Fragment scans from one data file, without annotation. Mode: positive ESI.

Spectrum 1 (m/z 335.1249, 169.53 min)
46.0647 → 1460
135.0900 → 812
247.1269 → 455
247.2393 → 183
273.7869 → 806
279.0402 → 748
335.1244 → 10000

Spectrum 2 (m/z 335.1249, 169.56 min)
64.9770 → 1738
91.0525 → 793
154.9881 → 2568
173.9752 → 2695
174.0245 → 180
196.8778 → 832
199.1436 → 677
244.8595 → 751
259.8168 → 1221
289.1353 → 2515
303.0902 → 327
303.1682 → 1703
303.1892 → 572
335.1258 → 10000

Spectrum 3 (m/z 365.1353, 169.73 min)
64.9780 → 776
87.0442 → 1812
87.0872 → 61
90.9728 → 1686
91.0060 → 81
185.0357 → 440
209.1103 → 1318
333.2005 → 448
333.2440 → 1105
333.3095 → 52
365.1323 → 10000

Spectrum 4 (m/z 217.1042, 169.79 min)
51.9397 → 559
72.9353 → 341
73.0809 → 128
80.9529 → 1564
83.0492 → 1582
90.9760 → 1652
126.9160 → 1124
139.9710 → 2023
156.8674 → 3083
156.9165 → 85
185.0803 → 1064
189.1199 → 1335
217.1030 → 10000

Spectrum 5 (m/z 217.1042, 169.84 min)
55.9363 → 1026
56.9405 → 1776
56.9735 → 468
57.0713 → 2578
64.9852 → 1464
68.9450 → 1460
84.9361 → 3721
84.9580 → 365
217.1024 → 10000

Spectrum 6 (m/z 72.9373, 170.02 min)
41.0383 → 579
42.0340 → 2886
44.0502 → 1903
45.0338 → 6133
55.9346 → 5005
56.0515 → 2151
56.0771 → 178
72.9370 → 10000

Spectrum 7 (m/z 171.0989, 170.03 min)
46.0638 → 1897
52.9485 → 10000
52.9767 → 582
53.9389 → 1622
69.0701 → 3765
85.9461 → 1787
86.0986 → 3726
93.9762 → 3154
97.9361 → 3455
154.1241 → 7490
154.1649 → 427

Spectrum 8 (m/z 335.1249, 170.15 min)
46.0637 → 1697
71.0822 → 1099
139.1108 → 2096
149.1314 → 4927
149.1674 → 441
175.1496 → 1002
228.9855 → 1047
271.0610 → 7148
271.1054 → 693
290.1458 → 1986
305.1492 → 883
318.2548 → 446
335.1237 → 10000

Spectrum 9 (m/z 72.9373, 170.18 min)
41.0377 → 999
43.0005 → 1393
43.0188 → 1353
43.1581 → 270
45.0329 → 3782
45.4588 → 495
46.0648 → 2266
55.9340 → 10000
72.9369 → 7222

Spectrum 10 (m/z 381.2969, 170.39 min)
46.0632 → 1237
61.0390 → 7812
88.1093 → 4028
90.9738 → 3545
121.1022 → 919
227.1086 → 2742
235.0909 → 2429
244.8156 → 2546
349.7038 → 2812
381.2957 → 10000

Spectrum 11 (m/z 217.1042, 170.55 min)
55.9338 → 1212
72.9372 → 8843
84.9370 → 6323
121.0486 → 7212
121.0941 → 488
155.8593 → 4282
155.8930 → 406
156.8644 → 2103
156.8864 → 2810
157.2009 → 9893
157.8618 → 1169
160.1218 → 3594
167.8604 → 5176
168.8585 → 7603
184.8592 → 8174
184.9106 → 244
199.0795 → 2942
217.1051 → 10000

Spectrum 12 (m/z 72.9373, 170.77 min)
42.0347 → 6919
43.0012 → 300
43.0174 → 902
43.0363 → 1299
43.2285 → 260
44.0512 → 8413
44.4430 → 484
45.0337 → 4116
45.0537 → 547
45.2441 → 209
55.9344 → 4150
55.9551 → 236
57.0569 → 1315
72.9375 → 10000

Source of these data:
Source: Homo sapiens
MS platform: 6545 Q-TOF LC/MS
Study: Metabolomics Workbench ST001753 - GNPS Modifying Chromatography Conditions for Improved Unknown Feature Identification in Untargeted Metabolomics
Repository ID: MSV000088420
